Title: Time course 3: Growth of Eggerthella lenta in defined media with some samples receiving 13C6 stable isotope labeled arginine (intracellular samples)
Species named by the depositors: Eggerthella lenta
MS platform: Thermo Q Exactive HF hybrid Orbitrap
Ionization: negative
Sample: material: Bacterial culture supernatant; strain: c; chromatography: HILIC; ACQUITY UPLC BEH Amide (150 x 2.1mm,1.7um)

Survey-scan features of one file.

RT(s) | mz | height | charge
429 | 94.9807 | 3.6e4 | -
429 | 280.0137 | 2.3e4 | -
429 | 216.8767 | 2.2e4 | -
429 | 189.9317 | 2.1e4 | -
429 | 128.0087 | 1.9e4 | -
430 | 215.8768 | 1.1e5 | -
430 | 212.9109 | 4.1e4 | -
430 | 83.9308 | 3.8e4 | -
430 | 325.8625 | 3.8e4 | -
430 | 97.9314 | 3.2e4 | -
430 | 172.0979 | 2.8e4 | -
430 | 138.8900 | 2.3e4 | -
430 | 140.9861 | 2.3e4 | -
430 | 182.8966 | 2.0e4 | -
430 | 145.8914 | 1.8e4 | -
430 | 158.0460 | 1.4e4 | -
430 | 196.8773 | 1.4e4 | -
430 | 192.9288 | 1.1e5 | -
430 | 132.9002 | 7.9e4 | -
430 | 100.9272 | 4.8e4 | -
430 | 131.0542 | 3.1e4 | -
430 | 119.9243 | 2.1e4 | -
430 | 342.8775 | 2.1e4 | -
430 | 135.9025 | 1.8e4 | -
430 | 242.8544 | 1.8e4 | -
430 | 92.9291 | 1.7e4 | -
430 | 196.9102 | 1.3e4 | -
430 | 200.8530 | 1.1e4 | -
431 | 223.9087 | 1.4e5 | -
431 | 244.8488 | 1.3e5 | -
431 | 153.8686 | 1.2e5 | -
431 | 160.9355 | 8.5e4 | -
431 | 119.9075 | 7.2e4 | -
431 | 100.9297 | 6.7e4 | -
431 | 259.8164 | 3.4e4 | -
431 | 335.9124 | 2.9e4 | -
431 | 156.0304 | 2.1e4 | -
431 | 95.9762 | 1.9e4 | -
431 | 170.8334 | 1.8e4 | -
431 | 261.8925 | 1.6e4 | -
431 | 101.9242 | 1.6e4 | -
431 | 113.9039 | 1.4e4 | -
431 | 160.8422 | 1.2e4 | -
431 | 172.8680 | 1.2e4 | -
431 | 85.9464 | 1.2e4 | -
432 | 144.9288 | 8.2e4 | -
432 | 144.9166 | 6.5e4 | -
432 | 198.8645 | 3.6e4 | -
432 | 100.9405 | 2.8e4 | -
432 | 116.9439 | 2.0e4 | -
432 | 300.8155 | 1.9e4 | -
432 | 215.8687 | 1.8e4 | -
432 | 269.8451 | 1.4e4 | -
432 | 156.8657 | 1.2e4 | -
432 | 145.9546 | 1.1e4 | -
432 | 216.8538 | 1.7e5 | -
432 | 144.9564 | 1.4e5 | -
432 | 155.8657 | 7.4e4 | -
432 | 116.9524 | 6.6e4 | -
432 | 165.8944 | 6.6e4 | -
432 | 144.9318 | 3.7e4 | -
432 | 221.8426 | 3.1e4 | -
432 | 178.9032 | 2.8e4 | -
432 | 128.0617 | 2.4e4 | -
432 | 159.9392 | 2.3e4 | -
432 | 164.8976 | 2.3e4 | -
432 | 261.8512 | 2.3e4 | -
432 | 334.8921 | 2.0e4 | -
432 | 327.8594 | 1.7e4 | -
432 | 174.8640 | 1.6e4 | -
432 | 132.0302 | 1.3e4 | -
432 | 84.0091 | 1.3e4 | -
433 | 161.9137 | 1.1e5 | -
433 | 257.8193 | 9.8e4 | -
433 | 167.8367 | 5.7e4 | -
433 | 73.0295 | 5.3e4 | -
433 | 217.8541 | 4.1e4 | -
433 | 207.9187 | 3.1e4 | -
433 | 372.8083 | 3.0e4 | -
433 | 224.9087 | 2.8e4 | -
433 | 121.9046 | 2.2e4 | -
433 | 317.8304 | 2.1e4 | -
433 | 145.9561 | 1.5e4 | -
433 | 194.8980 | 1.4e4 | -
433 | 281.9502 | 1.2e4 | -
433 | 112.0403 | 1.1e4 | -
434 | 255.8223 | 1.0e5 | -
434 | 265.8511 | 6.8e4 | -
434 | 144.9175 | 5.7e4 | -
434 | 180.8997 | 4.7e4 | -
434 | 219.8455 | 3.7e4 | -
434 | 148.9188 | 3.0e4 | -
434 | 315.8336 | 2.9e4 | -
434 | 188.9333 | 2.7e4 | -
434 | 386.8416 | 2.4e4 | -
434 | 214.8595 | 1.8e4 | -
434 | 209.9191 | 1.6e4 | -
434 | 388.8421 | 1.3e4 | -
434 | 385.8340 | 1.2e4 | -
434 | 389.8110 | 1.2e4 | -
434 | 394.7564 | 1.2e4 | -
434 | 199.8511 | 7.5e4 | -
434 | 267.8481 | 4.9e4 | -
434 | 133.0667 | 4.3e4 | -
434 | 229.8744 | 3.8e4 | -
434 | 277.8768 | 2.4e4 | -
434 | 218.8536 | 2.2e4 | -
434 | 277.8287 | 2.1e4 | -
434 | 206.9060 | 1.9e4 | -
434 | 331.9329 | 1.5e4 | -
435 | 132.8679 | 9.8e4 | -
435 | 201.8591 | 7.9e4 | -
435 | 169.8340 | 7.6e4 | -
435 | 136.8630 | 3.7e4 | -
435 | 171.8315 | 3.3e4 | -
435 | 136.9098 | 2.6e4 | -
435 | 192.9002 | 2.5e4 | -
435 | 225.8975 | 2.1e4 | -
435 | 307.8563 | 2.0e4 | -
435 | 196.8532 | 1.7e4 | -
435 | 120.9077 | 1.3e4 | -
436 | 234.8200 | 8.0e4 | -
436 | 236.8172 | 3.4e4 | -
436 | 194.8561 | 2.4e4 | -
436 | 363.9439 | 2.2e4 | -
436 | 243.8994 | 2.0e4 | -
436 | 144.9433 | 1.7e4 | -
436 | 173.8288 | 1.2e4 | -
436 | 309.8568 | 1.2e4 | -
437 | 134.8655 | 9.2e4 | -
437 | 245.8491 | 3.4e4 | -
437 | 174.8872 | 2.1e4 | -
437 | 123.9020 | 1.4e4 | -
437 | 157.8629 | 1.3e4 | -
437 | 101.2199 | 1.3e4 | -
437 | 336.8590 | 1.3e4 | -
438 | 115.9268 | 5.7e4 | -
438 | 235.8203 | 1.6e4 | -
438 | 101.9373 | 1.5e4 | -
439 | 275.8800 | 5.0e4 | -
439 | 102.9488 | 4.4e4 | -
439 | 289.8858 | 2.7e4 | -
439 | 117.0216 | 2.4e4 | -
439 | 336.8915 | 2.3e4 | -
439 | 202.8576 | 2.2e4 | -
439 | 295.8313 | 2.0e4 | -
439 | 155.0100 | 1.8e4 | -
439 | 114.0562 | 1.7e4 | -
439 | 307.8811 | 1.4e4 | -
439 | 188.9420 | 1.3e4 | -
439 | 117.0422 | 3.0e4 | -
439 | 173.9217 | 1.5e4 | -
439 | 196.9100 | 1.4e4 | -
439 | 145.9417 | 1.3e4 | -
441 | 100.9305 | 7.7e4 | -
441 | 144.9182 | 5.2e4 | -
441 | 230.9666 | 4.7e4 | -
441 | 248.9220 | 1.6e4 | -
441 | 115.5701 | 1.6e4 | -
441 | 233.9362 | 1.4e4 | -
442 | 144.9548 | 1.2e5 | -
442 | 100.9160 | 1.2e5 | -
442 | 293.9744 | 1.0e5 | -
442 | 118.0226 | 7.5e4 | -
442 | 100.9373 | 7.4e4 | -
442 | 143.9156 | 7.3e4 | -
442 | 100.9262 | 7.1e4 | -
442 | 116.9512 | 6.7e4 | -
442 | 144.9167 | 6.5e4 | -
442 | 157.9313 | 5.3e4 | -
442 | 171.9470 | 4.7e4 | -
442 | 214.8798 | 4.7e4 | -
442 | 229.9374 | 4.1e4 | -
442 | 148.0439 | 4.1e4 | -
442 | 100.9392 | 3.3e4 | -
442 | 295.9750 | 3.2e4 | -
442 | 292.9665 | 2.9e4 | -
442 | 142.9818 | 2.8e4 | -
442 | 144.9342 | 2.8e4 | -
442 | 195.9139 | 2.2e4 | -
442 | 237.8713 | 2.2e4 | -
442 | 61.9971 | 2.0e4 | -
442 | 144.9121 | 1.9e4 | -
442 | 119.0234 | 1.7e4 | -
442 | 116.2731 | 1.5e4 | -
442 | 102.9339 | 1.4e4 | -
442 | 186.9340 | 1.3e4 | -
442 | 363.9623 | 1.3e4 | -
442 | 144.4332 | 1.2e4 | -
442 | 100.6487 | 1.2e4 | -
442 | 113.9484 | 1.2e4 | -
442 | 100.9518 | 1.7e5 | 1
442 | 273.8912 | 1.5e5 | -
442 | 96.9697 | 9.2e4 | -
442 | 200.8512 | 1.4e4 | -
442 | 361.9623 | 1.3e4 | -
443 | 160.0615 | 3.7e4 | -
443 | 90.9883 | 3.5e4 | -
443 | 239.8716 | 1.3e4 | -
443 | 85.9466 | 1.1e4 | -
